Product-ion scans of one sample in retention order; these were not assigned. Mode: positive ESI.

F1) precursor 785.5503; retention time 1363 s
59.0485,9|81.0311,7|115.1116,14|173.1545,11|185.1346,9|214.1542,10|309.2802,7|783.5030,9|785.5498,1000

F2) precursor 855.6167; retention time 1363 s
339.3277,28|785.5509,16|855.6174,1000

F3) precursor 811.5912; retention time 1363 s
226.9519,25|809.5297,18|809.6659,50|811.5904,1000

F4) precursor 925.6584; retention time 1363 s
309.2796,34|365.3415,46|923.6069,274|923.6815,19|925.6577,1000

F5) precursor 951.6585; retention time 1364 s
639.3581,17|949.6245,23|949.7153,10|951.6592,1000

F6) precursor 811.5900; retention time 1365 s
226.9519,26|809.5294,21|809.6669,69|811.5906,1000

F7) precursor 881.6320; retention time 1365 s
226.9516,23|309.2791,24|879.5909,28|881.6317,1000

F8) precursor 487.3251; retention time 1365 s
485.3596,17|487.3243,1000

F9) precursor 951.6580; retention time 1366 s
639.3559,16|640.3581,5|949.6190,11|949.7121,6|951.6581,1000

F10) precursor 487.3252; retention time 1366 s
486.3532,19|487.3241,1000|487.3609,231

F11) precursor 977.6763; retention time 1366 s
309.2807,10|639.3539,11|907.6295,34|908.6335,24|975.6200,9|977.6828,1000

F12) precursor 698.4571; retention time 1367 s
309.2787,35|321.2445,17|632.9125,16|696.4721,32|698.4582,1000

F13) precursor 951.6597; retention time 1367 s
639.3588,20|949.6360,9|949.7156,6|951.6602,1000

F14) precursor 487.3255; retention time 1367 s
486.3520,16|487.3249,1000|487.3612,177

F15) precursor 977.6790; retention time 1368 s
309.2795,13|907.6333,24|908.6429,18|975.6784,9|977.6840,1000

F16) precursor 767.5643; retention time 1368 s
90.9770,57|164.9859,45|179.0012,128|226.9518,108|362.9287,45|765.5057,287|766.0060,245|767.5636,1000

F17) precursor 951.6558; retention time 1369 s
639.3553,21|640.3591,6|949.1024,5|949.6290,9|949.7147,12|951.6586,1000

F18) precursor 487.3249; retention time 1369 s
453.3707,96|454.3723,22|487.3245,1000

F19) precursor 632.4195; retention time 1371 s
226.9516,28|629.9258,20|630.4136,95|630.4995,41|630.9163,101|632.4187,1000

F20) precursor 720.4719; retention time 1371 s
309.2778,34|321.2441,24|718.4861,50|720.4714,1000

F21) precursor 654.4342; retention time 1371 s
277.2180,19|309.2791,20|651.9396,14|652.4307,22|652.9276,22|654.4325,1000

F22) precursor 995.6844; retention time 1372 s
283.2651,15|683.3860,20|993.6473,38|994.1428,21|995.6853,1000

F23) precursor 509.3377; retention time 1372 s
508.3667,34|508.8636,15|509.3379,1000

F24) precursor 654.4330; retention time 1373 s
277.2167,14|309.2787,15|651.9386,16|652.4276,38|652.9277,41|654.4316,1000

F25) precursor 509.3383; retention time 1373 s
339.3240,10|509.3369,1000

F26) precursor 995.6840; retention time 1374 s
283.2633,27|307.2638,22|683.3807,27|993.6446,24|993.7414,11|994.1395,10|995.6844,1000

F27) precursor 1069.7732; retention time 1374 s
771.5229,30|772.5252,10|787.5154,20|788.5208,10|1067.7555,231|1069.7722,1000

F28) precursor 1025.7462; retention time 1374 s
727.4944,15|743.4883,15|1022.7067,22|1023.7306,241|1025.7458,1000

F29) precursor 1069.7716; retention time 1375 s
771.5215,32|772.5253,19|787.5173,22|788.5124,8|843.5433,12|844.5464,8|857.5618,7|1067.7566,300|1069.7720,1000

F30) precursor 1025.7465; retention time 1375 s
727.4976,15|743.4915,16|799.5150,7|1022.7063,17|1023.7301,335|1025.7457,1000

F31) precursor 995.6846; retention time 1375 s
283.2638,29|284.2657,9|307.2637,19|683.3797,22|993.6459,13|993.7430,24|995.6840,1000

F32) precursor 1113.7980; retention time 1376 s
787.5197,9|815.5496,43|816.5517,28|831.5430,42|832.5474,20|887.5677,14|1111.7821,351|1113.7970,1000

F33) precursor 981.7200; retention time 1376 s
683.4709,11|699.4612,8|904.5593,8|979.7037,293|981.7190,1000

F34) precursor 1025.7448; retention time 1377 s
727.4957,12|743.4905,14|1022.7035,14|1023.7283,410|1025.7440,1000

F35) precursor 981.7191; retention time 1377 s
309.2791,9|979.7033,393|981.7192,1000

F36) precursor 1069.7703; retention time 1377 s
771.5225,27|772.5273,12|785.5009,10|787.5157,18|788.5221,14|1067.7559,464|1069.7711,1000

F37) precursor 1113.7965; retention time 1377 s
815.5473,46|816.5495,21|829.5271,11|831.5419,43|832.5460,21|887.5713,14|903.5654,12|1111.7825,490|1113.7968,1000

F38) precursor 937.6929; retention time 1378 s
226.9520,10|935.6778,294|937.6924,1000

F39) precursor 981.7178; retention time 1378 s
979.7037,502|981.7186,1000

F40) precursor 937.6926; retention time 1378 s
655.4363,10|935.6773,427|937.6917,1000

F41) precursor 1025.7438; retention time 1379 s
727.4943,18|1023.7291,494|1025.7439,1000

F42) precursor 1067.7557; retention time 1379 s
307.2632,48|308.2670,20|309.2786,73|310.2823,26|771.5209,53|772.5270,19|785.5031,19|787.5136,38|788.5196,11|859.5353,11|997.6887,11|1065.7332,63|1065.8131,14|1067.7551,1000

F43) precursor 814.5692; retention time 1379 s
173.1530,18|226.9510,21|814.5687,1000

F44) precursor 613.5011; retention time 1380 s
309.2800,13|610.9084,14|611.4120,212|611.4870,14|611.9151,229|613.5012,1000

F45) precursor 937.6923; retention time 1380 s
935.6783,520|937.6931,1000

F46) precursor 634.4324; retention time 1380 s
90.9765,19|226.9514,43|307.2627,14|362.9281,16|632.4189,39|632.9229,34|634.4330,1000

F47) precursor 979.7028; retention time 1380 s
226.9490,9|307.2628,38|308.2658,27|309.2787,57|310.2821,32|683.4677,10|977.6865,84|979.7037,1000

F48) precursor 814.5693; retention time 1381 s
90.9770,10|115.1123,12|173.1546,13|226.9512,18|362.9272,9|814.5695,1000

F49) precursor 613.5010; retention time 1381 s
309.2788,6|611.4121,73|611.9143,67|613.5009,1000

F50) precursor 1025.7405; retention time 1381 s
727.4950,19|1023.7302,493|1025.7455,1000

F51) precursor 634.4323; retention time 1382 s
90.9763,26|226.9512,35|307.2644,14|309.2793,16|362.9271,11|632.4174,24|632.9208,22|634.4329,1000

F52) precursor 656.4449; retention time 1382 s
309.2797,25|590.4054,12|623.4130,13|654.4324,32|654.9349,29|656.4469,1000

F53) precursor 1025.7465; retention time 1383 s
727.4968,18|743.4919,11|799.5182,11|1023.7311,398|1025.7463,1000

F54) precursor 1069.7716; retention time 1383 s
771.5213,30|772.5255,15|785.5022,13|787.5183,26|788.5201,16|843.5414,10|1067.7567,404|1069.7711,1000

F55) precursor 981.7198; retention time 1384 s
683.4697,11|979.7059,408|981.7203,1000

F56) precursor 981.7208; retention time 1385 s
683.4713,10|979.7065,391|981.7214,1000

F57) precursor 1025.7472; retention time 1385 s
727.4955,17|728.5008,9|743.4911,13|799.5170,9|1023.7314,414|1025.7457,1000

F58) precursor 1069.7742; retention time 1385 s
771.5231,41|772.5255,18|785.5025,12|787.5186,27|788.5216,14|843.5455,13|1067.7559,433|1069.7708,1000

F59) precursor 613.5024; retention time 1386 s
611.4135,52|611.9150,53|613.5021,1000

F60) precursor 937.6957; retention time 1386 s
935.6810,426|937.6952,1000

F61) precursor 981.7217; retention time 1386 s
683.4694,10|979.7067,484|981.7216,1000

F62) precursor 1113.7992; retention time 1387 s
815.5492,43|816.5533,23|829.5272,15|831.5436,33|832.5474,18|887.5709,14|1111.7852,471|1113.7996,1000

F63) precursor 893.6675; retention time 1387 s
891.6531,407|893.6678,1000

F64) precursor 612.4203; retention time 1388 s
307.2617,8|309.2769,14|331.2082,8|610.4041,8|610.4287,11|610.9058,14|612.4196,1000

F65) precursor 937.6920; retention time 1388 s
935.6782,532|937.6928,1000

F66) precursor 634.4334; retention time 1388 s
90.9764,8|226.9514,22|307.2638,10|309.2777,18|632.4178,15|632.9207,16|634.4329,1000

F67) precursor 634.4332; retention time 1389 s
90.9762,8|124.0873,5|226.9520,12|307.2649,8|309.2795,17|632.4187,14|632.9246,9|634.4338,1000

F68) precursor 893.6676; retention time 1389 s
891.6537,527|893.6686,1000

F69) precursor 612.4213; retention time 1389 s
307.2628,9|309.2795,26|610.4086,14|610.4351,15|610.9088,13|612.4207,1000

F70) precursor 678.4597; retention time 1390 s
307.2629,15|309.2785,23|611.4143,32|611.9153,17|612.4194,41|612.9196,25|643.4363,19|643.9388,14|676.4449,25|676.9460,20|678.4587,1000

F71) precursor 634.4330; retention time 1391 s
90.9762,7|226.9513,17|307.2643,12|309.2794,18|310.2823,5|632.4185,7|632.4468,9|632.9202,7|634.4330,1000

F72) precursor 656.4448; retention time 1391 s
95.0857,7|307.2646,12|309.2786,18|310.2838,6|621.4260,8|654.4353,13|654.4975,18|654.9324,15|656.4459,1000

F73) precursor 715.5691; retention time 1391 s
612.4213,33|612.9241,16|636.3965,15|644.3923,20|678.9582,29|715.5695,1000

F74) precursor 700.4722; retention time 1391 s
90.9767,16|226.9523,32|307.2642,14|309.2784,28|362.9280,14|633.4266,55|633.9266,38|634.4342,98|634.9371,72|635.4388,34|667.4406,20|698.4578,25|698.4895,22|698.9592,24|700.4728,1000

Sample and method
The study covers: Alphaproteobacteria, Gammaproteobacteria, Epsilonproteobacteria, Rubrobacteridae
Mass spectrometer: maXis
Study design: Sixty difficult-to-grow marine and terrestrial bacterial strains from four phyla were cultivated and their intracellular metabolomes profiled by LC-MS/MS. The aim was to compare metabolic potential across strains and phyla and pre-select promising producers of novel natural products. The design has one extract per strain and no treatment groups.
Method: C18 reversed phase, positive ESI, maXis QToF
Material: bacterial cells
Extract: acetone extract of biomass
Study: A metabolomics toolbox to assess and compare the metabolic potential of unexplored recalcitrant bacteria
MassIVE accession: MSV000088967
